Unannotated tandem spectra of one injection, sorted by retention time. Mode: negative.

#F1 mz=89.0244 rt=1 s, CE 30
50.4688 = 3
64.9471 = 2
81.8210 = 2
89.0244 = 100

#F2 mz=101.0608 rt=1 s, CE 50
95.9265 = 7
101.0609 = 100

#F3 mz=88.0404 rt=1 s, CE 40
69.0739 = 7
88.0404 = 100

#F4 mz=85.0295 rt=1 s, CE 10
84.9512 = 2
84.9907 = 25
85.0044 = 100
85.0295 = 24

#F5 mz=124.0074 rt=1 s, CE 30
79.9572 = 28
124.0073 = 100

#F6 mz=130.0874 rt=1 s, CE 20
56.2181 = 6
59.2693 = 6
94.1265 = 7
130.0873 = 100

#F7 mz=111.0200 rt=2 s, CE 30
51.6805 = 14
111.0200 = 100

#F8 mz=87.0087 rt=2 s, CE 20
60.5529 = 100
63.9255 = 99

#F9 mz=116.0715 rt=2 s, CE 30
99.9259 = 100
116.0715 = 16

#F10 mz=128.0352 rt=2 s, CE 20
53.5744 = 16
128.0349 = 100

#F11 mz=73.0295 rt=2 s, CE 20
68.0651 = 100

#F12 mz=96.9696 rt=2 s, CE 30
78.9590 = 100
78.9654 = 46
82.8696 = 43

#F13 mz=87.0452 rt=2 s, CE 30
51.2688 = 26
59.2112 = 29
67.9915 = 28
87.0453 = 100

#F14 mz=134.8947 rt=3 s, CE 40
66.0098 = 3
92.0264 = 1
93.0206 = 2
93.0345 = 1
99.9258 = 4
108.0318 = 1
120.0218 = 1
134.8947 = 100

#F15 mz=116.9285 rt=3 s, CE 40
66.0098 = 2
90.0097 = 9
90.0219 = 1
100.9260 = 100
116.9284 = 2

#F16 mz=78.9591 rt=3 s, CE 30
52.2193 = 37
64.7810 = 39
74.2599 = 42
78.9591 = 100

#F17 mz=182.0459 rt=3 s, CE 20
137.1517 = 100

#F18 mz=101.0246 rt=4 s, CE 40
100.9261 = 25
100.9339 = 19
100.9462 = 100
101.0608 = 94

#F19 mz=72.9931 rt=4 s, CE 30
73.0295 = 100

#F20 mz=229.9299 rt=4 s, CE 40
182.9468 = 4
201.0714 = 33
202.0788 = 100
203.0866 = 81

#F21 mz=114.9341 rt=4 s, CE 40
84.9387 = 2
86.9543 = 1
97.9314 = 23
99.9257 = 3
114.9342 = 100

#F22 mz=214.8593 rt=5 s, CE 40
61.9885 = 7
114.9340 = 30
116.9284 = 33
168.9002 = 6
197.8566 = 68
197.8799 = 4
201.0724 = 26
202.0788 = 100
203.0866 = 76
214.8595 = 52

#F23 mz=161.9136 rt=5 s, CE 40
61.9886 = 2
66.0101 = 2
115.9208 = 100
117.9288 = 14
143.9258 = 3
161.9142 = 18

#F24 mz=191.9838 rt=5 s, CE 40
59.0138 = 100
96.0497 = 5
132.9707 = 12
145.8651 = 7
176.9603 = 12

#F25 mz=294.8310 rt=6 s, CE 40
96.9604 = 9
116.9287 = 26
176.8958 = 10
194.9066 = 10
201.0718 = 22
202.0788 = 100
203.0863 = 80
259.8175 = 17
276.8208 = 67
294.8311 = 12

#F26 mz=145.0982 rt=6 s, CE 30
66.0099 = 84
145.0983 = 100

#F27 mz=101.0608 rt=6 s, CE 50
100.9262 = 23
100.9336 = 13
100.9462 = 100
100.9613 = 17
101.0609 = 66

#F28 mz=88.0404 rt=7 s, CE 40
73.6214 = 8
78.4987 = 7
88.0404 = 100

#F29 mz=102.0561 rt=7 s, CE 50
53.0212 = 99
53.0244 = 95
61.0796 = 94
71.9263 = 93
75.9374 = 89
77.0578 = 81
77.9267 = 98
99.9414 = 100
102.0561 = 91

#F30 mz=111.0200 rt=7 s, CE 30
111.0107 = 23
111.0205 = 100
111.0308 = 26

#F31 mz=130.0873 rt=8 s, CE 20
53.8143 = 5
75.3251 = 6
130.0873 = 100

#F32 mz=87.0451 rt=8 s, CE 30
64.3754 = 30
70.0933 = 27
79.5983 = 23
87.0455 = 100

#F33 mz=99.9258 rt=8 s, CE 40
75.1433 = 2
78.4238 = 2
99.9258 = 100

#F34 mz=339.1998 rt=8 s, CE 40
89.8857 = 3
183.0126 = 43
199.8522 = 6
201.0725 = 20
202.0788 = 81
203.0868 = 68
339.2005 = 100

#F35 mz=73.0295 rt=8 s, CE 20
52.7070 = 89
66.3242 = 100
68.5585 = 90
69.9034 = 95

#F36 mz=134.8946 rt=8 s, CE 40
66.0097 = 3
92.0263 = 1
93.0207 = 2
93.0346 = 2
99.9257 = 4
108.0314 = 2
120.0218 = 1
134.8947 = 100

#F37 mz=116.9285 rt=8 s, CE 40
66.0097 = 3
90.0097 = 7
99.9259 = 1
100.9259 = 100

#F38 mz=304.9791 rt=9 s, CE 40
85.0296 = 12
144.9047 = 6
162.9158 = 24
177.9033 = 15
178.9119 = 5
201.0716 = 30
202.0788 = 100
203.0866 = 76
218.9429 = 11
304.9800 = 19

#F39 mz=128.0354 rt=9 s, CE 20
63.6842 = 16
64.0644 = 16
122.9286 = 17
128.0353 = 100

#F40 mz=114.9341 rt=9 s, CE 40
84.0975 = 1
84.9385 = 2
86.9542 = 1
97.9313 = 24
99.9257 = 4
107.0283 = 1
114.9341 = 100

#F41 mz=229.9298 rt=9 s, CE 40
75.9358 = 4
87.8780 = 4
119.9824 = 3
201.0719 = 30
202.0788 = 100
203.0867 = 85

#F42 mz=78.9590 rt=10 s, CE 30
52.7443 = 31
78.9592 = 100

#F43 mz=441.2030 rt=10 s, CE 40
201.0714 = 9
202.0788 = 45
203.0866 = 40
254.1543 = 8
294.1498 = 5
333.1725 = 3
348.1966 = 2
353.2063 = 2
384.1319 = 4
441.2024 = 100

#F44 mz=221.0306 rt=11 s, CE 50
59.0140 = 6
61.9888 = 5
64.8832 = 4
178.9846 = 10
201.0710 = 26
202.0788 = 100
203.0867 = 92

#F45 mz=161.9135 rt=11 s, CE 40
61.9881 = 2
115.9207 = 100
117.9286 = 13
118.9251 = 2
120.0321 = 1
127.8357 = 1
143.9254 = 4
161.9141 = 18

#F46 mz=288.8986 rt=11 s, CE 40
83.9344 = 4
201.0708 = 29
202.0788 = 100
203.0870 = 87
229.8855 = 79
229.9114 = 6
244.9088 = 42
246.8890 = 7
261.8741 = 4
288.8993 = 26

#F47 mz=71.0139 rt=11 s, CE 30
50.1441 = 19
71.0142 = 100

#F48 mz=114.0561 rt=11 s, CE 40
84.9386 = 16
97.9314 = 100
114.0566 = 46

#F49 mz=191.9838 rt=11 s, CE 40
59.0139 = 100
61.9885 = 5
99.9259 = 9
132.9710 = 11
176.9608 = 7

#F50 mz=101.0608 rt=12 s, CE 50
100.9265 = 34
100.9337 = 15
100.9461 = 100
100.9608 = 17
101.0608 = 83

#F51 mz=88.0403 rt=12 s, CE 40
62.4958 = 7
68.1134 = 8
88.0404 = 100

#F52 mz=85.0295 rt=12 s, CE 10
57.9933 = 11
85.0296 = 100

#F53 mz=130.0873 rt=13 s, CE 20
54.5415 = 7
65.7805 = 7
92.9460 = 7
101.3555 = 7
130.0873 = 100

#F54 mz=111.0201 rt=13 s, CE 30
60.0408 = 14
69.9743 = 14
111.0204 = 100

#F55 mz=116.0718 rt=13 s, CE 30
99.9259 = 100
116.0720 = 17

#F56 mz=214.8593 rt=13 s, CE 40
114.9342 = 26
116.9284 = 22
124.9207 = 4
170.9256 = 5
186.9124 = 4
197.8567 = 65
201.0717 = 36
202.0788 = 99
203.0867 = 100
214.8586 = 39

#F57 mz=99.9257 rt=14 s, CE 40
55.2062 = 2
74.5954 = 2
99.9259 = 100

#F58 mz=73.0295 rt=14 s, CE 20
66.8097 = 100

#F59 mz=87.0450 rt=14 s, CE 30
55.4108 = 23
63.3538 = 25
78.8468 = 21
84.2740 = 19
87.0453 = 100

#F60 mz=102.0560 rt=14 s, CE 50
55.2549 = 86
67.3146 = 100
90.0271 = 87
90.8801 = 91
102.0564 = 96

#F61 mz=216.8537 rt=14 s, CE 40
59.0139 = 17
61.9883 = 2
99.9259 = 5
116.9286 = 83
174.9922 = 5
199.8512 = 100
201.0721 = 6
202.0788 = 17
203.0867 = 16
216.8539 = 65

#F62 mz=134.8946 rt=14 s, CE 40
66.0097 = 1
92.0267 = 1
93.0344 = 2
99.9258 = 4
120.0214 = 1
134.8946 = 100

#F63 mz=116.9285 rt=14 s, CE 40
66.0100 = 3
90.0095 = 8
99.9257 = 3
100.9259 = 100
116.9284 = 2

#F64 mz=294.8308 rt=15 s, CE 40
96.9602 = 9
116.9288 = 19
176.8944 = 7
194.9067 = 8
201.0711 = 29
202.0788 = 100
203.0866 = 80
259.8176 = 10
276.8208 = 52
294.8325 = 9

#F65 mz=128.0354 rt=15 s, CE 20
50.0284 = 14
51.9144 = 14
57.9486 = 14
72.9238 = 16
80.9860 = 14
87.0529 = 15
94.0751 = 15
99.0700 = 17
119.8439 = 18
128.0352 = 100

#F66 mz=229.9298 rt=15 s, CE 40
201.0717 = 37
202.0788 = 100
203.0869 = 92

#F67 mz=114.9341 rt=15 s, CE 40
53.0062 = 1
57.9697 = 1
72.0172 = 1
84.9386 = 2
97.9313 = 22
99.9259 = 3
114.9340 = 100

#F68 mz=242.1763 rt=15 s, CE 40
92.0826 = 3
181.1597 = 10
201.0713 = 31
202.0788 = 100
203.0865 = 100
219.0808 = 3
225.1503 = 16
242.1761 = 41

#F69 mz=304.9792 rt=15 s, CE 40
85.0296 = 8
144.9050 = 6
162.9161 = 16
177.9037 = 12
201.0711 = 26
201.9395 = 6
202.0788 = 100
203.0868 = 90
218.9426 = 5
304.9789 = 19

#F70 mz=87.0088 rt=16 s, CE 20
58.9033 = 100
73.3699 = 90

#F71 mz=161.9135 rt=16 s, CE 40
66.0099 = 1
73.1066 = 1
115.9208 = 100
117.9286 = 13
118.9265 = 1
120.0313 = 1
143.9254 = 3
161.9139 = 19

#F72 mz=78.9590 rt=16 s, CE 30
78.9191 = 47
78.9594 = 28
79.0176 = 100

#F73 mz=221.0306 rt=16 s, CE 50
57.9937 = 4
59.0140 = 7
61.9884 = 8
79.9576 = 4
125.8367 = 3
156.9207 = 5
178.9843 = 8
201.0723 = 31
202.0788 = 100
203.0871 = 86

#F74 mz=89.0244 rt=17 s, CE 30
66.5854 = 2
89.0244 = 100

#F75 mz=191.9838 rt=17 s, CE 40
59.0139 = 100
61.9883 = 7
99.9260 = 11
132.9711 = 9
176.9617 = 11

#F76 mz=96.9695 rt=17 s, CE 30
78.9590 = 100
96.9695 = 73

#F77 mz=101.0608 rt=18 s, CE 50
82.0973 = 7
101.0608 = 100

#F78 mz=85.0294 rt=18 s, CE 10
84.9518 = 3
84.9593 = 2
84.9908 = 29
85.0043 = 100
85.0295 = 26

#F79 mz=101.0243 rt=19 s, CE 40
100.9260 = 21
100.9338 = 18
100.9461 = 100
100.9611 = 15
101.0608 = 79

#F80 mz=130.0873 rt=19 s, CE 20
81.6508 = 6
93.8859 = 5
130.0873 = 100

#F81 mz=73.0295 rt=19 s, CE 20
50.6584 = 94
52.9161 = 83
54.5411 = 100
59.6514 = 99

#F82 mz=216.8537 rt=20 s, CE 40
59.0139 = 26
61.9884 = 3
99.9258 = 5
116.9285 = 84
174.9923 = 8
199.8510 = 100
201.0711 = 8
202.0788 = 22
203.0869 = 20
216.8537 = 70

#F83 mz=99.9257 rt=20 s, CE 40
55.2850 = 2
99.9258 = 100

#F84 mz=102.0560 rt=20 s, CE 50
64.4317 = 63
99.1493 = 59
100.3476 = 55
102.0559 = 100

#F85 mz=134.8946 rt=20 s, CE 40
66.0098 = 2
92.0267 = 1
93.0205 = 1
93.0349 = 1
99.9259 = 4
108.0318 = 1
120.0217 = 1
134.8947 = 100

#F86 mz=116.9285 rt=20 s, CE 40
76.9888 = 1
90.0096 = 8
99.9257 = 2
100.9259 = 100
111.8851 = 1
116.9289 = 2

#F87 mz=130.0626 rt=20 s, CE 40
77.5678 = 93
100.9782 = 90
113.7147 = 100
117.3277 = 89

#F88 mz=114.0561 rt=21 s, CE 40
66.9325 = 12
84.3048 = 13
97.9313 = 100
114.0565 = 27

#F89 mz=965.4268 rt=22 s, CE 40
78.9592 = 100
152.9962 = 54
163.8976 = 21
164.9053 = 30
179.8921 = 28
180.9008 = 22
196.8947 = 25
202.0788 = 45
203.0870 = 40
547.1565 = 21

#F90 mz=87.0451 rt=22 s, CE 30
55.1893 = 19
73.2035 = 22
87.0451 = 100

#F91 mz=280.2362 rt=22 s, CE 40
201.0703 = 1
202.0788 = 3
203.0865 = 3
280.2365 = 100

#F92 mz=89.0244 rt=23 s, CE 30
75.4716 = 2
89.0245 = 100

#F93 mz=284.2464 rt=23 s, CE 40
201.0721 = 31
202.0788 = 100
203.0869 = 91

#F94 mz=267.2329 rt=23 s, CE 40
96.9602 = 1
98.9561 = 8
98.9643 = 2
201.0712 = 2
202.0788 = 6
203.0865 = 6
209.0722 = 1
223.0874 = 1
252.0904 = 4
267.2329 = 100

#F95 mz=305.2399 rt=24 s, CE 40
59.0138 = 15
59.0644 = 4
201.0714 = 43
202.0788 = 99
203.0869 = 100
261.2556 = 5
287.2378 = 4

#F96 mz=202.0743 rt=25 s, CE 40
95.0285 = 86
173.9726 = 100

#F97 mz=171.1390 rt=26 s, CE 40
171.1018 = 1
171.1391 = 100
171.1991 = 1

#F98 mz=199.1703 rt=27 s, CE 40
199.1707 = 100
199.2463 = 1

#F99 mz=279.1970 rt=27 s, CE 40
201.0719 = 30
202.0564 = 9
202.0788 = 100
203.0868 = 68

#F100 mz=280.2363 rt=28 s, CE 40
59.0139 = 1
201.0717 = 3
202.0788 = 11
203.0872 = 9
280.2367 = 100

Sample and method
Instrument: Thermo Orbitrap Exploris 120
Run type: pooled QC
Sample: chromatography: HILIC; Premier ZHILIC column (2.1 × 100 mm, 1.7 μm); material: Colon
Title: In Vivo Metabolic Flux Analysis of Glycolysis and the Pentose Phosphate Pathway Using U-¹³C-Glucose Stable Isotope Tracing
Accession: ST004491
